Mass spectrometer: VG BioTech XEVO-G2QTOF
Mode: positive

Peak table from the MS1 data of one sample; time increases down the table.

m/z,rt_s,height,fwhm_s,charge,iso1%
424.179,198,3.5e2,4,-,-
479.157,198,1.9e2,5,-,-
365.060,198,1.5e2,3,-,-
153.011,198,1.1e2,6,-,-
169.976,200,3.1e2,5,-,-
182.982,200,2.4e2,5,-,-
308.093,200,1.8e2,5,-,-
141.958,200,1.7e2,5,-,-
469.145,200,3.1e2,3,2,57
395.072,200,3.1e2,4,-,-
186.959,200,2.3e2,3,-,-
409.129,200,1.4e2,4,-,-
156.964,201,1.5e2,1,-,-
102.011,201,1.7e2,5,-,-
194.056,201,1.6e2,2,-,-
147.931,201,1.6e2,5,-,-
397.072,201,1.5e2,7,-,-
153.125,201,1.5e2,4,-,-
112.016,202,1.8e2,8,-,-
395.063,202,2.1e2,7,1,28
377.081,202,3.2e2,5,-,-
470.648,202,1.9e2,2,-,-
125.095,202,1.1e2,4,-,-
209.148,203,2.9e2,7,-,-
1114.190,203,2.4e2,3,-,-
709.211,203,2.2e2,4,-,-
149.933,203,1.2e2,7,-,-
394.054,204,3.6e2,5,-,-
145.029,204,3.4e2,5,-,-
209.155,204,3.3e2,6,-,-
551.125,204,2.4e2,4,-,-
707.197,204,2.0e2,7,-,-
707.168,204,1.5e2,6,-,-
371.107,204,1.4e2,6,-,-
270.006,205,2.5e2,5,-,-
111.043,205,2.3e2,5,-,-
543.128,205,2.0e2,6,-,-
408.011,206,3.5e2,3,-,-
425.054,206,2.6e2,6,-,-
129.052,206,2.6e2,5,-,-
